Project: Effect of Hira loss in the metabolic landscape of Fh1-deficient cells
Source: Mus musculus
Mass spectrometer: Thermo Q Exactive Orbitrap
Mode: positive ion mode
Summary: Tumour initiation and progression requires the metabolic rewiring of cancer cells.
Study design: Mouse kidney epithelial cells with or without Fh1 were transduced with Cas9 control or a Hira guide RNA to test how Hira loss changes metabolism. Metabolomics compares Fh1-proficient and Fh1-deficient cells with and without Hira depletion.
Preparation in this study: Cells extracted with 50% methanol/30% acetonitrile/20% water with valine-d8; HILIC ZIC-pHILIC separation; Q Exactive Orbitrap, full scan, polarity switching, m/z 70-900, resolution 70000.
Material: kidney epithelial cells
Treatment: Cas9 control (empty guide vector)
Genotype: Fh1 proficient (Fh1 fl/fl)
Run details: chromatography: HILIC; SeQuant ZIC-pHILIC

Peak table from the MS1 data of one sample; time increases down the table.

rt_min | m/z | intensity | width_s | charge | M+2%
1.42 | 78.174 | 7.0e5 | 13 | - | -
1.42 | 368.315 | 6.9e5 | 5 | - | -
1.42 | 694.922 | 6.8e5 | 8 | - | -
1.42 | 392.185 | 6.7e5 | 6 | - | -
1.42 | 370.331 | 5.7e5 | 12 | - | -
1.42 | 562.844 | 5.6e5 | 12 | - | -
1.42 | 259.190 | 5.4e5 | 8 | - | -
1.42 | 550.350 | 4.9e5 | 6 | - | -
1.42 | 729.590 | 4.6e5 | 8 | - | -
1.42 | 404.221 | 4.4e5 | 8 | - | -
1.42 | 82.951 | 3.9e5 | 15 | - | -
1.42 | 196.899 | 3.8e5 | 15 | - | -
1.42 | 787.527 | 3.8e5 | 13 | - | -
1.42 | 79.952 | 2.4e5 | 10 | - | -
1.43 | 675.542 | 2.3e6 | 13 | 1 | -
1.43 | 440.280 | 1.6e6 | 12 | 1 | -
1.43 | 323.185 | 1.4e6 | 12 | - | -
1.43 | 689.558 | 1.3e6 | 15 | - | -
1.43 | 518.258 | 1.2e6 | 10 | 1 | -
1.43 | 540.330 | 1.2e6 | 8 | 2 | -
1.43 | 243.183 | 9.8e5 | 13 | - | -
1.43 | 259.169 | 9.2e5 | 12 | - | -
1.43 | 395.242 | 9.0e5 | 10 | - | -
1.43 | 733.586 | 8.5e5 | 12 | - | -
1.43 | 413.323 | 8.4e5 | 13 | - | -
1.43 | 419.239 | 7.0e5 | 9 | - | -
1.43 | 446.274 | 5.7e5 | 7 | - | -
1.43 | 430.279 | 5.4e5 | 8 | - | -
1.43 | 231.159 | 4.6e5 | 9 | - | -
1.43 | 84.731 | 4.4e5 | 17 | - | -
1.43 | 822.596 | 4.3e5 | 13 | - | -
1.43 | 783.607 | 4.3e5 | 16 | - | -
1.43 | 818.521 | 4.2e5 | 5 | - | -
1.43 | 205.086 | 4.0e5 | 12 | - | -
1.43 | 78.285 | 2.5e5 | 6 | - | -
1.45 | 800.614 | 1.7e6 | 17 | 1 | -
1.45 | 272.185 | 1.5e6 | 6 | - | -
1.45 | 255.159 | 1.5e6 | 7 | - | -
1.45 | 606.369 | 1.2e6 | 14 | 2 | -
1.45 | 288.253 | 1.1e6 | 12 | - | -
1.45 | 82.053 | 1.0e6 | 5 | - | -
1.45 | 280.162 | 9.0e5 | 15 | - | -
1.45 | 736.431 | 8.5e5 | 9 | - | -
1.45 | 823.637 | 7.6e5 | 20 | - | -
1.45 | 608.385 | 7.2e5 | 7 | - | -
1.45 | 277.179 | 7.1e5 | 9 | - | -
1.45 | 756.588 | 5.9e5 | 21 | - | -
1.45 | 426.357 | 4.9e5 | 7 | - | -
1.45 | 413.253 | 4.8e5 | 5 | - | -
1.45 | 190.395 | 4.0e5 | 15 | - | -
1.47 | 431.094 | 2.6e6 | 10 | 1 | -
1.47 | 329.153 | 2.1e6 | 18 | - | -
1.47 | 416.290 | 2.0e6 | 12 | - | -
1.47 | 648.379 | 2.0e6 | 7 | 1 | -
1.47 | 155.047 | 1.8e6 | 6 | - | -
1.47 | 562.343 | 1.4e6 | 10 | - | -
1.47 | 692.405 | 1.3e6 | 9 | 1 | -
1.47 | 406.352 | 1.3e6 | 14 | - | -
1.47 | 518.317 | 1.0e6 | 9 | 2 | -
1.47 | 98.984 | 9.3e5 | 8 | - | -
1.47 | 140.011 | 8.5e5 | 7 | - | -
1.47 | 428.300 | 8.3e5 | 10 | - | -
1.47 | 824.649 | 6.9e5 | 15 | - | -
1.47 | 550.386 | 6.9e5 | 9 | - | -
1.47 | 249.185 | 6.8e5 | 15 | - | -
1.47 | 209.153 | 6.6e5 | 7 | - | -
1.47 | 422.383 | 6.1e5 | 12 | - | -
1.47 | 438.298 | 5.7e5 | 8 | - | -
1.47 | 163.111 | 5.3e5 | 12 | - | -
1.47 | 780.457 | 5.2e5 | 9 | - | -
1.47 | 421.259 | 5.1e5 | 12 | - | -
1.47 | 381.340 | 5.1e5 | 13 | - | -
1.47 | 800.649 | 4.7e5 | 16 | - | -
1.47 | 434.339 | 4.6e5 | 6 | - | -
1.47 | 103.570 | 4.6e5 | 8 | - | -
1.47 | 111.117 | 4.4e5 | 37 | - | -
1.47 | 500.322 | 4.1e5 | 9 | - | -
1.47 | 784.615 | 3.7e5 | 15 | - | -
1.49 | 358.222 | 2.7e6 | 10 | 1 | -
1.49 | 560.327 | 2.7e6 | 8 | 1 | -
1.49 | 604.353 | 2.4e6 | 8 | 1 | -
1.49 | 207.159 | 2.2e6 | 8 | - | -
1.49 | 516.301 | 2.2e6 | 7 | 1 | -
1.49 | 476.306 | 1.3e6 | 7 | - | -
1.49 | 163.075 | 1.2e6 | 8 | - | -
1.49 | 343.169 | 1.2e6 | 16 | - | -
1.49 | 508.376 | 1.2e6 | 9 | - | -
1.49 | 239.128 | 1.2e6 | 8 | - | -
1.49 | 520.333 | 1.1e6 | 7 | - | -
1.49 | 251.185 | 1.0e6 | 9 | - | -
1.49 | 480.344 | 9.4e5 | 8 | - | -
1.49 | 564.358 | 9.3e5 | 7 | - | -
1.49 | 466.329 | 8.6e5 | 8 | - | -
1.49 | 158.154 | 8.1e5 | 7 | - | -
1.49 | 482.324 | 8.0e5 | 8 | - | -
1.49 | 400.342 | 6.6e5 | 6 | - | -
1.49 | 224.185 | 6.5e5 | 7 | - | -
1.49 | 399.358 | 5.7e5 | 7 | - | -
1.49 | 510.355 | 5.4e5 | 7 | - | -
1.49 | 544.339 | 5.3e5 | 7 | - | -
1.49 | 235.154 | 5.1e5 | 7 | - | -
1.49 | 546.355 | 4.8e5 | 7 | - | -
1.49 | 217.107 | 4.3e5 | 13 | - | -
1.49 | 775.636 | 4.2e5 | 16 | - | -
1.51 | 192.138 | 2.1e6 | 9 | - | -
1.51 | 482.360 | 1.7e6 | 9 | - | -
1.51 | 226.180 | 8.2e5 | 5 | - | -
1.51 | 228.196 | 6.8e5 | 13 | - | -
1.51 | 343.132 | 5.7e5 | 13 | - | -
1.51 | 225.148 | 4.2e5 | 5 | - | -
1.51 | 149.060 | 3.4e5 | 8 | - | -
1.53 | 258.279 | 2.3e6 | 8 | - | -
1.53 | 494.324 | 2.1e6 | 9 | 1 | -
1.53 | 388.254 | 2.0e6 | 6 | - | -
1.53 | 472.275 | 1.9e6 | 7 | - | -
1.53 | 163.133 | 1.8e6 | 8 | - | -
1.53 | 432.280 | 1.7e6 | 6 | - | -
1.53 | 371.326 | 1.4e6 | 7 | - | -
1.53 | 244.191 | 1.1e6 | 5 | - | -
1.53 | 153.091 | 1.0e6 | 8 | - | -
1.53 | 241.154 | 9.1e5 | 12 | - | -
1.55 | 348.310 | 2.6e6 | 12 | 1 | -
1.55 | 362.326 | 2.1e6 | 10 | 1 | -
1.55 | 193.143 | 1.9e6 | 6 | - | -
1.55 | 428.249 | 1.8e6 | 5 | - | -
1.55 | 179.128 | 1.4e6 | 3 | - | -
1.55 | 230.248 | 1.3e6 | 6 | - | -
1.55 | 272.258 | 1.1e6 | 7 | - | -
1.55 | 468.308 | 9.7e5 | 7 | - | -
1.55 | 171.102 | 9.1e5 | 7 | - | -
1.55 | 146.117 | 8.3e5 | 6 | - | -
1.55 | 145.134 | 8.2e5 | 6 | - | -
1.55 | 406.202 | 4.3e5 | 14 | - | -
1.57 | 231.170 | 2.2e6 | 3 | - | -
1.57 | 228.123 | 2.2e6 | 5 | - | -
1.57 | 165.113 | 1.8e6 | 6 | - | -
1.57 | 203.139 | 1.7e6 | 5 | - | -
1.57 | 384.222 | 1.0e6 | 7 | - | -
1.57 | 188.128 | 1.0e6 | 5 | - | -
1.57 | 180.102 | 9.0e5 | 7 | - | -
1.57 | 207.124 | 8.2e5 | 13 | - | -
1.57 | 183.102 | 8.2e5 | 7 | - | -
1.57 | 313.175 | 7.9e5 | 14 | - | -
1.57 | 288.144 | 7.4e5 | 5 | - | -
1.57 | 167.107 | 6.9e5 | 6 | - | -
1.57 | 169.086 | 6.2e5 | 8 | - | -
1.57 | 232.118 | 5.9e5 | 5 | - | -
1.57 | 155.107 | 4.5e5 | 6 | - | -
1.57 | 213.112 | 3.8e5 | 12 | - | -
1.57 | 224.128 | 3.5e5 | 5 | - | -
1.57 | 172.133 | 3.3e5 | 6 | - | -
1.57 | 260.149 | 3.3e5 | 10 | - | -
1.57 | 225.123 | 3.2e5 | 13 | - | -
1.59 | 505.220 | 2.2e6 | 7 | - | -
1.59 | 380.173 | 1.3e6 | 5 | - | -
1.59 | 438.178 | 1.2e6 | 3 | - | -
1.59 | 225.134 | 1.2e6 | 6 | - | -
1.59 | 345.184 | 1.0e6 | 21 | 1 | -
1.59 | 192.069 | 1.0e6 | 3 | - | -
1.59 | 184.090 | 1.0e6 | 7 | - | -
1.59 | 290.268 | 1.0e6 | 20 | 1 | -
1.59 | 410.183 | 1.0e6 | 3 | - | -
1.59 | 396.168 | 7.4e5 | 7 | - | -
1.59 | 260.160 | 7.2e5 | 5 | - | -
1.59 | 198.124 | 7.0e5 | 7 | - | -
1.59 | 330.155 | 6.7e5 | 13 | - | -
1.59 | 246.133 | 5.8e5 | 8 | - | -
1.59 | 172.097 | 5.5e5 | 17 | - | -
1.59 | 144.065 | 5.5e5 | 3 | - | -
1.59 | 167.086 | 5.4e5 | 6 | - | -
1.59 | 326.160 | 5.0e5 | 9 | - | -
1.59 | 421.200 | 4.6e5 | 10 | - | -
1.59 | 447.691 | 4.1e5 | 20 | - | -
1.59 | 167.101 | 4.0e5 | 8 | - | -
1.59 | 118.065 | 3.9e5 | 9 | - | -
1.59 | 132.102 | 3.5e5 | 6 | - | -
1.59 | 209.096 | 3.4e5 | 15 | - | -
1.59 | 312.144 | 3.3e5 | 8 | - | -
1.61 | 189.123 | 1.1e6 | 7 | - | -
1.61 | 578.273 | 9.8e5 | 6 | - | -
1.61 | 521.215 | 4.3e5 | 10 | - | -
1.61 | 325.158 | 4.2e5 | 20 | - | -
1.61 | 439.210 | 3.2e5 | 7 | - | -
1.61 | 327.174 | 3.0e5 | 10 | - | -
1.63 | 190.107 | 2.0e6 | 20 | - | -
1.63 | 194.117 | 1.9e6 | 25 | - | -
1.63 | 311.179 | 1.6e6 | 18 | 1 | -
1.63 | 187.107 | 1.2e6 | 27 | - | -
1.63 | 385.196 | 7.2e5 | 7 | - | -
1.63 | 219.133 | 6.4e5 | 6 | - | -
1.63 | 158.081 | 5.4e5 | 22 | - | -
1.63 | 524.215 | 4.8e5 | 7 | - | -
1.63 | 280.121 | 3.9e5 | 6 | - | -
1.63 | 615.261 | 3.9e5 | 9 | - | -
1.63 | 196.097 | 3.8e5 | 13 | - | -
1.63 | 239.106 | 3.3e5 | 9 | - | -
1.65 | 210.079 | 2.1e6 | 9 | - | -
1.65 | 160.097 | 1.0e6 | 27 | - | -
1.65 | 142.086 | 5.9e5 | 17 | - | -
1.65 | 125.107 | 5.6e5 | 21 | - | -
